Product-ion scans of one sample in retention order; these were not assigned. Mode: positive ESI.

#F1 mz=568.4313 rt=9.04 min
[566.5703, 420]|[565.5659, 741]|[327.3361, 184]|[311.3128, 261]|[310.3102, 955]|[309.3261, 165]|[299.3039, 187]|[283.2796, 241]
[282.2781, 999]|[281.2945, 149]

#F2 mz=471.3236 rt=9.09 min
[471.3289, 999]|[469.3681, 91]|[469.3183, 185]|[469.0762, 61]|[468.4597, 61]|[371.2625, 67]|[270.2264, 98]|[187.0360, 108]
[147.1152, 94]|[133.0808, 67]

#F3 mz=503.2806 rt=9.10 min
[503.2819, 999]|[501.3532, 76]|[484.4651, 76]|[413.1679, 82]|[411.2712, 65]|[364.0869, 62]|[277.1758, 76]|[232.1895, 73]
[172.1167, 68]|[150.0610, 65]

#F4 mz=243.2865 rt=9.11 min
[243.2849, 999]|[241.2788, 59]|[198.1426, 95]|[185.1157, 124]|[185.0764, 102]|[142.1630, 164]|[85.0984, 544]|[78.0775, 111]

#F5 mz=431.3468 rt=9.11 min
[431.3508, 809]|[429.3755, 143]|[429.2893, 294]|[256.1017, 88]|[191.0989, 84]|[167.0683, 112]|[163.1140, 72]|[123.0438, 80]
[116.9930, 106]|[98.9834, 999]

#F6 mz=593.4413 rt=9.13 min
[590.3915, 236]|[576.5670, 290]|[310.3086, 619]|[264.2666, 828]|[233.1768, 254]|[186.1225, 416]|[175.1289, 335]|[157.1071, 206]
[117.0895, 999]|[108.0868, 194]

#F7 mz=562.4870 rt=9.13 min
[562.4824, 106]|[560.3696, 111]|[559.3852, 161]|[327.3344, 301]|[311.3091, 122]|[310.3082, 999]|[299.3045, 155]|[283.2819, 106]
[282.2798, 796]|[281.2936, 228]

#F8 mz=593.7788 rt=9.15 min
[577.5788, 197]|[576.5685, 253]|[310.3111, 229]|[264.2635, 459]|[233.1704, 331]|[175.1288, 405]|[117.0898, 999]|[115.0733, 157]
[87.0417, 166]|[81.0313, 340]

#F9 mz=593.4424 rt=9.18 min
[577.5773, 417]|[576.5742, 999]|[310.3116, 440]|[291.2152, 297]|[265.2714, 367]|[264.2674, 929]|[244.1675, 521]|[186.1221, 501]
[175.1326, 539]|[117.0882, 749]

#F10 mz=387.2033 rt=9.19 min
[387.1990, 999]|[385.2524, 434]|[374.1248, 75]|[341.1985, 170]|[340.3388, 54]|[339.3429, 123]|[312.1170, 60]|[252.9968, 66]
[133.0853, 81]|[98.9843, 54]

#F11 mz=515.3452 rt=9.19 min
[515.3517, 999]|[512.5042, 134]|[431.3133, 103]|[368.3864, 87]|[363.1688, 84]|[358.2033, 87]|[328.1935, 84]|[256.2579, 129]
[141.0999, 92]|[137.1295, 89]

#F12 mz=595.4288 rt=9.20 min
[577.5755, 356]|[576.5704, 803]|[310.3112, 280]|[291.2133, 220]|[264.2658, 999]|[236.2370, 377]|[186.1204, 308]|[175.1319, 468]
[117.0892, 270]|[87.0434, 300]

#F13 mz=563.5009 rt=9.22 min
[561.4875, 236]|[561.3152, 295]|[327.3365, 181]|[311.3117, 257]|[310.3088, 681]|[309.3258, 139]|[299.3059, 177]|[283.2869, 195]
[282.2785, 999]|[281.2935, 196]

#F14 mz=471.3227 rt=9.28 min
[469.3138, 999]|[469.2336, 465]|[468.4171, 511]|[307.0893, 604]|[299.1274, 697]|[283.1915, 837]|[245.1271, 372]|[201.1639, 650]
[173.1263, 511]|[79.0529, 558]

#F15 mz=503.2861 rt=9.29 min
[503.2810, 999]|[501.3676, 185]|[501.3347, 175]|[500.3586, 113]|[487.2372, 100]|[485.4057, 103]|[457.2794, 144]|[155.0211, 96]
[101.0938, 93]|[76.0412, 137]

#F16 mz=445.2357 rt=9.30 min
[445.2365, 999]|[443.6887, 63]|[443.3314, 330]|[443.2663, 53]|[399.2386, 78]|[399.0861, 83]|[371.2463, 83]|[323.2674, 73]
[220.1187, 60]|[149.0237, 50]

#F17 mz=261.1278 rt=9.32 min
[261.1269, 999]|[231.0258, 141]|[214.1316, 55]|[136.0768, 63]

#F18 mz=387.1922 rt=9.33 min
[385.3145, 214]|[385.2555, 316]|[341.1943, 999]|[295.1841, 290]|[283.2015, 205]|[283.1523, 231]|[216.9229, 188]|[150.1168, 188]
[104.0395, 239]|[80.9371, 256]

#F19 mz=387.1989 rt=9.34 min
[387.1966, 999]|[385.3534, 92]|[385.2477, 263]|[339.3081, 68]|[322.3242, 60]|[282.0482, 75]|[269.2418, 53]|[255.2082, 58]
[131.0848, 77]|[123.0788, 77]

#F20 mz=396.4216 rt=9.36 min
[396.4225, 999]|[394.3483, 101]|[379.2768, 53]|[229.2323, 81]|[199.0800, 57]|[195.1172, 52]|[150.1363, 61]|[124.0453, 75]
[116.1064, 57]|[89.0586, 96]

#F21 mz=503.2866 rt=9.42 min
[503.2835, 999]|[501.3246, 85]|[457.2789, 63]|[427.2404, 73]|[418.7715, 71]|[359.2530, 66]|[335.1151, 68]|[294.2754, 78]
[225.2251, 85]|[157.0908, 80]

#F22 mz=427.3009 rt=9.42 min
[427.2979, 999]|[425.3277, 67]|[408.3435, 55]|[383.3201, 55]|[277.1779, 48]|[242.2895, 51]|[184.8926, 67]|[167.0520, 48]
[111.1149, 67]|[81.0297, 77]

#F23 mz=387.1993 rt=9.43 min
[387.1988, 999]|[385.2974, 103]|[385.2519, 652]|[369.2996, 88]|[341.2104, 138]|[283.1576, 70]|[224.0667, 70]|[191.2072, 70]
[187.1413, 70]|[177.1091, 88]

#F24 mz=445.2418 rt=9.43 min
[445.2453, 999]|[443.3306, 524]|[442.2365, 104]|[440.1312, 64]|[399.2490, 150]|[341.1892, 104]|[337.2487, 64]|[190.0719, 113]
[167.0311, 98]|[147.0592, 74]

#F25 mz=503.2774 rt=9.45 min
[501.3474, 999]|[481.8186, 384]|[445.3144, 323]|[401.2168, 369]|[345.2079, 492]|[262.2242, 369]|[192.8966, 338]|[183.0965, 338]
[142.0661, 307]|[87.0427, 507]

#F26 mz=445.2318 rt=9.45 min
[445.2350, 999]|[443.3316, 570]|[443.2918, 152]|[399.2322, 378]|[353.1378, 93]|[341.1907, 124]|[214.1842, 104]|[173.0293, 73]
[107.9665, 68]|[102.9959, 87]

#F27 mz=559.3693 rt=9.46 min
[557.3665, 451]|[556.5373, 670]|[556.3824, 366]|[548.9244, 548]|[516.3270, 353]|[515.3149, 999]|[215.0839, 414]|[203.1209, 573]
[179.1802, 414]|[109.1006, 353]

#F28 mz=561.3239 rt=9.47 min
[561.3264, 999]|[559.5197, 238]|[559.3829, 574]|[559.2820, 65]|[515.3204, 46]|[310.3063, 174]|[299.3060, 40]|[282.2772, 152]
[263.1810, 60]|[124.0868, 74]

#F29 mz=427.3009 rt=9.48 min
[427.3013, 999]|[386.9868, 102]|[277.2131, 88]|[263.2367, 85]|[260.2142, 74]|[225.1644, 68]|[178.1261, 68]|[143.0843, 77]
[125.0565, 74]|[86.0596, 80]

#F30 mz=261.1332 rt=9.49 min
[261.1296, 999]|[245.1539, 63]|[229.9045, 47]|[148.8711, 63]

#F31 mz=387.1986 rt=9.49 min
[387.1980, 999]|[385.2540, 168]|[371.2307, 74]|[341.1970, 104]|[299.1433, 43]|[284.1585, 45]|[283.1616, 57]|[208.1994, 45]
[164.1561, 66]|[149.1344, 61]

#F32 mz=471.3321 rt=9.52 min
[471.3271, 999]|[469.3741, 60]|[469.3087, 48]|[468.4156, 46]|[403.3052, 50]|[395.2755, 58]|[304.0670, 50]|[265.1828, 44]
[147.1119, 56]|[133.0875, 58]

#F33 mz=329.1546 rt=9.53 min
[327.3885, 487]|[327.2519, 512]|[327.1926, 768]|[301.8314, 615]|[270.3025, 743]|[244.9850, 461]|[166.0993, 999]|[155.0150, 692]
[148.0901, 666]

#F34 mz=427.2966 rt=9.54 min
[427.3011, 999]|[335.3112, 71]|[284.2856, 51]|[278.2121, 83]|[277.2151, 59]|[206.1142, 59]|[177.1087, 80]|[124.0852, 80]
[109.0968, 74]

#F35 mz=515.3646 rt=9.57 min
[513.5220, 999]|[512.5154, 775]|[512.4652, 551]|[512.3716, 586]|[512.3205, 517]|[487.4040, 465]|[476.4415, 465]|[233.1617, 534]
[98.9773, 500]|[85.0752, 517]

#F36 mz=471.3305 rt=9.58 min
[471.3283, 999]|[469.2687, 62]|[468.4196, 50]|[453.2873, 40]|[415.2273, 50]|[342.7664, 40]|[331.1823, 42]|[304.9704, 44]
[157.1007, 44]|[137.0602, 48]

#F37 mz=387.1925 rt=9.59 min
[387.1964, 999]|[385.2564, 234]|[341.1926, 219]|[285.2286, 47]|[283.1448, 62]|[187.2097, 52]|[168.0751, 45]|[160.0265, 50]
[124.1079, 62]|[123.9420, 62]

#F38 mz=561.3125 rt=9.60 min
[559.5170, 139]|[559.3801, 999]|[515.3184, 234]|[327.3283, 110]|[310.3091, 500]|[282.2794, 175]|[278.8607, 90]|[271.1640, 73]
[266.2986, 80]|[237.1773, 97]

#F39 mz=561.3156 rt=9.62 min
[561.3230, 999]|[559.5140, 299]|[559.3838, 631]|[486.3422, 63]|[477.1749, 69]|[443.2252, 88]|[359.1960, 63]|[310.3109, 170]
[282.2773, 280]|[279.1486, 65]

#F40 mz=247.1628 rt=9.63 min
[177.1233, 60]|[165.1118, 66]|[148.0874, 100]|[125.0893, 152]|[124.0851, 999]|[115.0721, 121]

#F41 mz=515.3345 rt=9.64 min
[513.5050, 515]|[512.5034, 999]|[497.4952, 406]|[471.3925, 437]|[435.3662, 406]|[345.1505, 421]|[283.2596, 952]|[256.2606, 984]
[189.1104, 390]|[87.0412, 375]

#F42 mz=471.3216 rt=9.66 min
[471.3284, 999]|[469.3253, 60]|[469.2397, 56]|[468.5362, 58]|[408.2267, 54]|[401.7860, 70]|[401.2313, 64]|[211.1370, 50]
[180.9795, 48]|[164.1486, 52]

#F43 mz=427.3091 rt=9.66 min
[394.1410, 500]|[367.1693, 647]|[361.1606, 823]|[333.3027, 558]|[281.2302, 940]|[269.1460, 500]|[207.1016, 647]|[111.0762, 940]
[110.0713, 999]|[90.9670, 999]

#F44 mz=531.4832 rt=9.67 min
[531.4834, 999]|[528.5197, 76]|[528.3030, 67]|[463.1764, 57]|[363.2267, 61]|[353.2777, 57]|[300.9941, 63]|[293.2282, 72]
[283.2729, 57]|[198.0780, 61]

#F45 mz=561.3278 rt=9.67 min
[561.3297, 999]|[559.5164, 309]|[559.4230, 121]|[559.3748, 931]|[548.3365, 82]|[516.3292, 77]|[513.3950, 89]|[473.0302, 92]
[310.2950, 186]|[282.2722, 145]

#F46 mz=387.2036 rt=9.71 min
[387.1989, 999]|[385.2901, 97]|[385.2506, 286]|[383.3574, 47]|[371.2244, 70]|[341.1949, 205]|[341.1135, 53]|[325.2811, 72]
[283.1591, 53]|[77.0050, 63]

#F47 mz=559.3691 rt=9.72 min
[557.4301, 626]|[557.3780, 492]|[532.4266, 716]|[515.3276, 746]|[393.2090, 463]|[203.1245, 999]|[195.1476, 507]|[183.0577, 567]
[123.0597, 432]|[87.0434, 671]

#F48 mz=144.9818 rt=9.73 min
[144.9801, 378]|[131.9581, 219]|[121.9644, 999]

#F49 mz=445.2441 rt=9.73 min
[445.2410, 999]|[443.3261, 197]|[443.2941, 171]|[401.9985, 37]|[399.2390, 100]|[359.0286, 37]|[353.2298, 48]|[341.1805, 34]
[242.8427, 48]|[219.0667, 34]

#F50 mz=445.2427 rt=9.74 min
[445.2389, 999]|[443.3304, 573]|[443.2990, 191]|[400.2427, 58]|[399.2282, 147]|[341.1944, 81]|[279.1680, 77]|[168.0462, 62]
[101.0694, 64]|[80.9485, 62]

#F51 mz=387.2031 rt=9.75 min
[385.2577, 999]|[385.2196, 185]|[385.1917, 180]|[371.2285, 105]|[341.1883, 160]|[339.3517, 101]|[329.0913, 113]|[317.7716, 134]
[209.1554, 138]|[187.1479, 113]

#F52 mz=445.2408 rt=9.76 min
[445.2430, 999]|[443.3326, 350]|[443.2892, 188]|[426.9828, 63]|[399.8089, 52]|[399.2393, 270]|[385.8044, 66]|[357.1848, 58]
[177.1165, 83]|[173.1299, 83]

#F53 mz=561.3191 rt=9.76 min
[561.3235, 999]|[559.5095, 213]|[559.3837, 803]|[559.0234, 52]|[516.3182, 75]|[515.3174, 52]|[457.3037, 62]|[311.3077, 52]
[310.3155, 106]|[282.2722, 108]

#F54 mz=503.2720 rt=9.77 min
[501.3746, 500]|[501.3373, 759]|[501.3048, 460]|[500.5067, 859]|[483.3747, 460]|[457.2656, 999]|[386.1923, 779]|[307.1024, 579]
[140.0648, 639]|[133.0866, 500]

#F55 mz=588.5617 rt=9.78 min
[586.4465, 462]|[585.4081, 796]|[569.5357, 999]|[558.0158, 962]|[417.2546, 555]|[265.0726, 444]|[264.1782, 611]|[201.1578, 407]
[199.1682, 370]|[131.1015, 462]

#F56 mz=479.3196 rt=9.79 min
[479.3218, 999]|[460.3676, 55]|[434.3333, 60]|[422.1898, 70]|[329.1416, 60]|[232.8824, 65]|[184.0868, 52]|[98.9814, 174]
[89.0605, 144]|[80.9488, 55]

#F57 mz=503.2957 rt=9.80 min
[501.3884, 388]|[501.3284, 963]|[457.2742, 999]|[429.3460, 282]|[334.3523, 294]|[329.1745, 411]|[186.0413, 294]|[163.9070, 270]
[157.0195, 317]|[146.0780, 341]

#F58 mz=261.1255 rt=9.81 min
[261.1291, 999]|[259.1987, 71]|[231.0251, 49]|[160.0751, 77]|[90.9764, 74]

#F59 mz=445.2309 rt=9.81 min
[443.3338, 999]|[443.2976, 371]|[443.2695, 295]|[400.2262, 333]|[399.2250, 371]|[349.2035, 410]|[240.1959, 307]|[188.1059, 384]
[161.0803, 410]|[138.0874, 333]

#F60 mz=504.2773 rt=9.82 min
[501.3705, 888]|[459.0401, 733]|[457.2787, 999]|[442.7629, 710]|[436.9937, 733]|[425.2888, 955]|[340.9919, 932]|[286.8019, 710]
[80.9716, 777]|[80.9468, 777]

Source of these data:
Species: Homo sapiens
Acquired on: maXis impact HD
Material: stool (fecal swab)
Extract: 90% ethanol-water
Method: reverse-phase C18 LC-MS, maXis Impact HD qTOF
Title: American Gut Phase 1 - Metabolomics
Accession: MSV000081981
